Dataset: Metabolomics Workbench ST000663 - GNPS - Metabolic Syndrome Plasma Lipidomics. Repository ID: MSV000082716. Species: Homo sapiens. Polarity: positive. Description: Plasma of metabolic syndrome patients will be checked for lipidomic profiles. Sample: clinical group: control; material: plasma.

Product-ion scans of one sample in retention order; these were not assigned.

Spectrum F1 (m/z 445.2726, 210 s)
130.9370   23 | 220.9130   10 | 237.1554   100 | 298.9364   35 | 298.9704   100 | 324.9251   25

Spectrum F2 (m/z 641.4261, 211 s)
219.1740   100 | 582.3933   6 | 624.3901   10 | 641.4315   74

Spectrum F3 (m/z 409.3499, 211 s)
71.0877   6 | 149.0225   100 | 150.0257   50 | 167.0336   14 | 168.0353   6 | 279.1569   5 | 280.1640   6 | 392.2847   59 | 409.3484   30

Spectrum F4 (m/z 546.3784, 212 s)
119.0864   5 | 120.0873   8 | 133.0646   16 | 135.0809   14 | 177.0902   76 | 229.0816   16 | 427.3008   14 | 529.3627   80 | 546.3822   100

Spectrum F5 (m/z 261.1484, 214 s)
71.9578   5 | 98.9762   100 | 99.9772   21 | 116.9870   9 | 117.0675   4 | 139.9989   11 | 141.0067   19 | 141.0475   4 | 158.9953   13 | 159.0155   6 | 159.0371   8 | 159.9986   15 | 160.0066   14 | 160.0384   10 | 178.0118   10 | 201.0183   5

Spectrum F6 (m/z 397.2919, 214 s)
113.1294   6 | 119.0849   22 | 135.0833   3 | 149.0232   26 | 150.0284   24 | 155.0319   13 | 173.0411   25 | 216.9487   8 | 256.9621   11 | 262.1479   7 | 274.9757   6 | 285.1741   18 | 292.9084   5 | 323.2251   12 | 337.2358   27 | 355.2429   6 | 380.2115   18 | 397.2898   100

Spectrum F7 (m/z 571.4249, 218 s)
89.0584   5 | 133.0930   7 | 177.1146   5 | 273.1801   4 | 321.2374   8 | 353.1889   4 | 406.3565   4 | 413.2635   30 | 416.3232   4 | 430.3409   6 | 467.1789   6 | 476.3458   5 | 480.3818   4 | 500.4649   4 | 536.3685   18 | 554.3544   4 | 562.9133   20 | 571.4248   100

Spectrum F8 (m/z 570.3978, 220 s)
177.0927   28 | 307.3030   19 | 373.3065   29 | 405.3337   30 | 415.3183   52 | 429.3367   24 | 433.3284   18 | 475.3366   31 | 479.3757   30 | 498.2076   19 | 499.4527   19 | 507.4750   45 | 510.2104   43 | 517.4567   19 | 535.3528   40 | 535.3757   42 | 553.3727   84 | 570.3959   100

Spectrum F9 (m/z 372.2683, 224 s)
119.0869   25 | 220.1243   35 | 235.1471   78 | 249.1639   8 | 355.1071   33 | 355.1886   6 | 372.2693   100

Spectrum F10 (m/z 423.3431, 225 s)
119.0841   2 | 121.1009   5 | 149.0227   19 | 214.9971   4 | 365.3140   4 | 365.3275   6 | 365.3585   3 | 405.2686   3 | 405.3326   6 | 423.3397   100

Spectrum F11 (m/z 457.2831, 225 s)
285.1730   5 | 323.2248   100 | 337.2415   24 | 341.2361   28 | 374.9351   5 | 379.2474   7 | 397.2591   7 | 397.2943   14 | 415.3025   6 | 457.2853   76

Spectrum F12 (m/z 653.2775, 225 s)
99.0251   2 | 235.1415   3 | 329.0980   7 | 409.0583   6 | 541.1590   23 | 595.3110   4 | 597.2142   39 | 636.3172   5 | 653.2803   100

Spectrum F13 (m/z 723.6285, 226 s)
365.3217   100 | 723.6279   21

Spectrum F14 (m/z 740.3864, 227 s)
88.1146   20 | 381.2942   43 | 382.3015   5 | 413.2614   2 | 413.2807   10 | 740.3812   100

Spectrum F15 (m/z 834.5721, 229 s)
219.1776   7 | 336.1895   6 | 576.2672   12 | 632.3304   8 | 660.3985   9 | 761.4642   12 | 761.4860   13 | 772.5052   7 | 817.5424   100 | 834.5637   56

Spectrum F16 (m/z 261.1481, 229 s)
98.9760   100 | 99.9790   49 | 116.9812   9 | 140.0030   35 | 140.9852   5 | 141.0053   27 | 141.0397   7 | 158.9964   38 | 159.0353   17 | 159.9999   50 | 160.0391   21 | 176.9982   8 | 201.0276   14 | 220.0575   12 | 226.1984   6

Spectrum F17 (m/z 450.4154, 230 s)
59.0617   100 | 60.0675   12 | 89.0606   15 | 133.0878   11 | 151.0963   18 | 266.9936   8 | 267.0398   14 | 281.0532   25 | 341.0476   18 | 347.3157   97 | 347.3380   8 | 387.3632   10 | 415.2715   7 | 415.3543   20 | 433.1577   9 | 433.3623   14 | 433.3886   20 | 450.4214   56

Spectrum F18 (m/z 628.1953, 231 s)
207.0349   5 | 223.0612   25 | 267.0003   9 | 281.0489   13 | 285.0149   4 | 297.0888   12 | 299.0628   4 | 341.0161   25 | 355.0672   100 | 371.1010   85 | 429.0733   5 | 429.0863   10 | 445.1219   42

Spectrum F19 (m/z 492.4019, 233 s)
102.1279   100 | 251.0457   12 | 307.1092   15 | 363.1726   46 | 419.2327   26 | 475.2924   40 | 492.4064   29

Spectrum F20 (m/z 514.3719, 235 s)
133.1004   15 | 135.0820   6 | 149.0224   7 | 189.1620   10 | 203.1425   5 | 313.2859   17 | 331.2944   17 | 349.2986   7 | 379.3474   14 | 391.2790   25 | 391.3348   7 | 409.3128   7 | 423.3683   34 | 433.3286   8 | 453.9424   16 | 497.3444   75 | 497.3936   8 | 514.3730   100

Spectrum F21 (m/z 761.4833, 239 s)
163.1132   13 | 179.1101   4 | 184.0715   7 | 217.1560   15 | 219.1738   57 | 346.1725   7 | 508.2741   35 | 576.2777   5 | 632.3364   38 | 655.3737   6 | 657.3643   6 | 688.3825   21 | 701.3036   5 | 701.3312   5 | 701.4044   14 | 717.3502   6 | 726.4480   20 | 761.4845   100

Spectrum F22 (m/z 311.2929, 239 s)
57.0736   13 | 71.0877   17 | 110.1027   5 | 139.1129   12 | 149.1358   6 | 158.1059   13 | 161.0968   20 | 175.1151   34 | 221.1200   38 | 221.2449   23 | 234.1881   24 | 239.2376   16 | 251.9149   8 | 276.1871   17 | 276.1992   43 | 293.1767   9 | 294.1754   85 | 294.2051   100

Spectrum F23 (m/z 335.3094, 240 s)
98.9736   4 | 102.1290   3 | 137.1308   3 | 149.0228   38 | 214.9557   10 | 215.0592   4 | 233.9149   4 | 256.9661   21 | 263.2648   3 | 274.9758   4 | 318.2502   4 | 335.3127   100

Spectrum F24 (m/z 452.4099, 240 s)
128.0727   6 | 239.1504   15 | 271.9386   5 | 399.3564   11 | 416.3513   4 | 417.3707   100 | 435.3791   69 | 435.4034   7

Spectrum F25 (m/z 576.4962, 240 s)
81.0707   4 | 95.0850   8 | 123.1192   5 | 137.1344   8 | 209.1534   5 | 261.2184   6 | 279.2294   78 | 447.3351   8 | 523.4381   8 | 541.4584   24 | 559.2866   6 | 559.4688   100 | 576.4908   89

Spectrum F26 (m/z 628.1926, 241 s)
223.0635   25 | 266.9985   15 | 281.0533   21 | 285.0084   5 | 297.0787   9 | 341.0177   18 | 355.0669   97 | 359.0286   6 | 371.0990   100 | 429.0896   18 | 445.1143   27 | 628.1873   41

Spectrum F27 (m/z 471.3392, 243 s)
130.9064   3 | 187.0370   30 | 288.9816   3 | 322.8979   4 | 410.8967   6 | 411.1048   6 | 413.2757   36 | 453.3264   24 | 471.3435   100

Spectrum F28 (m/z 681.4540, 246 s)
163.1105   10 | 219.1728   100 | 559.2471   8 | 619.3621   8 | 619.3986   47 | 621.4337   33 | 664.4358   26 | 681.4586   83

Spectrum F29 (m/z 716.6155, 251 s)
149.0229   22 | 167.0346   8 | 219.1742   9 | 279.1579   9 | 326.3403   55 | 338.2452   7 | 391.2845   48 | 425.2220   6 | 481.2758   100 | 553.3467   7 | 573.3950   11 | 596.4462   8 | 620.3906   7 | 699.3723   24 | 699.4295   6 | 699.4526   7 | 699.5386   12 | 714.1691   6

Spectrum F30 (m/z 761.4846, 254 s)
179.1056   4 | 219.1735   83 | 744.4503   11 | 761.4802   100

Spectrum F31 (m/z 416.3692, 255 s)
71.0955   5 | 83.0820   10 | 299.1620   10 | 399.2066   33 | 399.2427   100 | 399.3236   44 | 416.3686   62

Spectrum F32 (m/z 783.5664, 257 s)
184.0722   10 | 185.0745   6 | 393.2959   100 | 413.2625   57 | 723.4249   12 | 783.5732   58

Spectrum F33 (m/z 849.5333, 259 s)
163.1098   3 | 203.1401   2 | 217.1594   3 | 219.1739   9 | 502.2130   2 | 514.2064   3 | 558.2916   2 | 562.2598   2 | 608.2592   36 | 664.3190   11 | 702.3623   2 | 720.3892   5 | 776.4296   4 | 814.4947   3 | 849.5347   100

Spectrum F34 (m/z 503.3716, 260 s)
88.1097   15 | 156.1320   27 | 156.1374   14 | 323.2208   36 | 336.9341   18 | 338.9981   53 | 388.3535   39 | 401.3440   46 | 415.3519   72 | 420.9749   27 | 443.2967   14 | 443.3495   14 | 443.3682   31 | 467.4010   36 | 485.3417   15 | 485.3749   51 | 485.4177   51 | 503.3664   100

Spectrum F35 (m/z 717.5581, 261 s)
149.0238   3 | 167.0332   2 | 184.0729   30 | 391.2886   6 | 392.2976   6 | 413.2702   3 | 463.3263   19 | 481.2679   3 | 499.3006   7 | 597.4148   6 | 655.3951   3 | 659.3477   3 | 699.4596   8 | 699.4845   12 | 700.3591   4 | 700.4030   5 | 700.5263   2 | 717.5540   100

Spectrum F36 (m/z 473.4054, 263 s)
189.0999   9 | 203.1039   7 | 301.1311   9 | 413.2681   100 | 413.3452   9 | 414.2631   11 | 455.3965   27 | 455.4157   7 | 473.4103   20

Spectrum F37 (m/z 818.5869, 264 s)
184.0734   14 | 413.2619   1 | 521.2009   1 | 633.3152   3 | 633.3331   1 | 633.5121   1 | 635.4727   1 | 654.3748   2 | 678.4551   3 | 689.3864   2 | 698.3910   1 | 718.4922   3 | 745.4548   4 | 745.4828   1 | 798.0103   1 | 800.5763   16 | 801.5107   4 | 818.5851   100

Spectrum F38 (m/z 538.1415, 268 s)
207.0348   14 | 223.0641   100 | 225.0474   24 | 281.0492   70 | 297.0758   15 | 299.0580   28 | 521.1069   5 | 538.1437   32

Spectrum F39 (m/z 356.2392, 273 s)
81.0701   5 | 83.0862   4 | 162.9459   11 | 253.1452   10 | 262.2567   6 | 303.3018   6 | 304.3111   8 | 322.3229   12 | 338.2495   7 | 338.3420   32 | 339.2222   9 | 339.3432   100 | 347.2360   10 | 356.2442   39

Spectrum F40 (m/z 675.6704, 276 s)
184.0726   100 | 185.0748   37 | 186.0794   11 | 321.3133   5 | 338.3402   30 | 353.1836   5 | 615.4080   5 | 615.4500   6 | 657.4924   4 | 675.6791   10

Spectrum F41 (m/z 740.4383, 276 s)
88.1118   15 | 266.9798   16 | 267.9719   2 | 267.9838   1 | 350.3322   10 | 415.2397   2 | 582.1095   4 | 618.8878   3 | 638.1781   5 | 653.3195   7 | 667.3363   3 | 678.2177   4 | 680.3622   2 | 723.2985   2 | 723.3497   3 | 723.4028   1 | 740.4344   100

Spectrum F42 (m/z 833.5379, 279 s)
163.1111   4 | 217.1576   9 | 219.1740   20 | 260.1622   3 | 346.1764   5 | 417.1574   6 | 486.2273   3 | 498.2256   3 | 524.2740   8 | 562.3264   6 | 564.3388   3 | 592.2643   21 | 648.3254   12 | 686.3798   4 | 704.3895   9 | 742.4380   11 | 798.5052   14 | 833.5391   100

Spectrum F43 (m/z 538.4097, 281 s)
207.0326   20 | 223.0627   53 | 225.0425   14 | 281.0493   81 | 282.0490   10 | 297.0891   13 | 299.0600   24 | 307.2967   9 | 400.9816   8 | 415.0287   7 | 415.0395   13 | 443.3519   11 | 503.0997   18 | 503.3674   42 | 503.3901   9 | 503.4109   7 | 521.1169   100 | 521.3859   8

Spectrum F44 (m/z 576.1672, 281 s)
272.9205   5 | 333.0674   9 | 463.0487   15 | 479.0801   100 | 497.0936   14 | 520.1003   95 | 576.1725   93

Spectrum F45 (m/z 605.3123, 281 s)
225.0706   3 | 259.0446   6 | 269.1246   10 | 399.1501   21 | 605.3120   100

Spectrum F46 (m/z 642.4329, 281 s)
119.0869   23 | 223.0489   5 | 279.1152   7 | 453.1254   20 | 456.1206   5 | 457.1451   7 | 509.1839   21 | 511.1834   6 | 512.1957   21 | 513.1962   9 | 568.2831   13 | 569.2588   12 | 621.3112   22 | 624.3194   13 | 624.3500   6 | 625.3173   100 | 625.4106   95 | 642.4353   32

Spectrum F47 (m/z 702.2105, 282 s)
281.0530   25 | 285.0029   13 | 297.0799   38 | 315.0841   5 | 341.0114   50 | 355.0722   83 | 359.0286   14 | 371.0966   100 | 429.0863   83 | 445.1164   39 | 445.1420   35 | 643.2912   28 | 667.1771   34 | 702.2069   77

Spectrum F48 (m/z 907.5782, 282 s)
217.1570   24 | 219.1717   47 | 346.1701   18 | 524.2761   15 | 540.2446   15 | 621.3112   12 | 622.2928   30 | 646.3159   20 | 647.3018   43 | 702.3451   17 | 702.3815   34 | 741.4470   33 | 759.3137   13 | 759.4385   82 | 798.5322   18 | 815.5092   14 | 847.3230   14 | 907.5806   100

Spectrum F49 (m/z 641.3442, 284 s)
511.1882   14 | 512.1901   18 | 567.2482   7 | 568.2546   16 | 623.3120   16 | 624.3153   100 | 641.3416   11

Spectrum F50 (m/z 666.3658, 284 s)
433.1552   4 | 509.1856   14 | 565.2509   8 | 621.3047   93 | 666.3625   100

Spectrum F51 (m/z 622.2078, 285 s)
215.1441   7 | 223.0519   43 | 224.0536   11 | 271.2052   15 | 272.2068   9 | 279.1141   27 | 280.1180   11 | 335.1770   22 | 336.1817   12 | 397.0616   9 | 433.1533   12 | 434.1559   7 | 453.1219   35 | 454.1255   24 | 509.1828   88 | 510.1864   100 | 565.2454   50 | 566.2519   61

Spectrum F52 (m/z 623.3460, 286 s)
223.0520   15 | 224.0540   12 | 272.2115   10 | 279.1143   12 | 280.1172   14 | 281.1213   7 | 335.1783   9 | 336.1807   14 | 337.1812   11 | 434.1567   6 | 435.1596   6 | 454.1260   20 | 455.1285   22 | 509.1826   9 | 510.1871   54 | 511.1895   100 | 566.2476   22 | 567.2524   76

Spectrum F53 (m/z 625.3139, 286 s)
272.2116   10 | 273.2102   9 | 280.1219   5 | 337.1756   5 | 399.0647   7 | 454.1358   6 | 456.1299   16 | 457.1334   16 | 509.1646   16 | 509.1960   13 | 510.1925   12 | 511.1793   21 | 512.1873   44 | 513.1889   14 | 513.2152   8 | 565.2361   8 | 569.2620   15 | 625.3213   100

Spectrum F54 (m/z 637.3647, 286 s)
279.1203   4 | 335.1824   5 | 453.1181   5 | 509.1812   36 | 565.2471   28 | 621.3052   100

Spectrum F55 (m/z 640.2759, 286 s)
223.0509   5 | 336.1808   4 | 454.1251   6 | 455.1270   4 | 509.1823   5 | 510.1862   21 | 511.1896   22 | 566.2483   12 | 567.2502   18 | 622.3113   40 | 623.3143   100

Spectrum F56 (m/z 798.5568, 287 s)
184.0732   35 | 621.3069   5 | 640.3243   4 | 738.2441   5 | 780.5496   88 | 798.5499   100

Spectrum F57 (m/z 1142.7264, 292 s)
487.3754   12 | 509.1824   4 | 565.2441   6 | 621.3071   100 | 638.3307   40 | 1107.6732   4 | 1125.6825   13 | 1142.7120   15

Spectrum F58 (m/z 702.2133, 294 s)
221.0877   5 | 223.0604   16 | 267.0015   10 | 281.0522   26 | 297.0794   14 | 341.0175   38 | 355.0706   85 | 359.0235   6 | 371.1003   74 | 429.0878   43 | 445.1159   36 | 503.0976   5 | 519.1495   5 | 643.2809   7 | 667.1544   6 | 667.1846   18 | 685.2298   7 | 702.2151   100

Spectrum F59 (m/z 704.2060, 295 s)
184.0712   51 | 299.0783   31 | 341.0181   37 | 343.0122   42 | 355.0698   52 | 356.0719   47 | 357.0684   79 | 371.0987   55 | 373.1074   58 | 429.0905   30 | 430.0905   27 | 431.0841   100 | 445.1208   42 | 446.1190   35 | 519.2007   33 | 643.2822   32 | 644.3027   59 | 669.1812   39

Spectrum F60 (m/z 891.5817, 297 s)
163.1105   13 | 217.1565   7 | 219.1732   87 | 306.1122   9 | 468.2131   20 | 519.1969   35 | 524.2733   50 | 575.2516   25 | 575.2755   11 | 630.3126   8 | 631.3229   99 | 686.4005   7 | 687.3863   42 | 742.4362   10 | 743.4516   42 | 744.4638   7 | 831.4948   9 | 891.5886   100
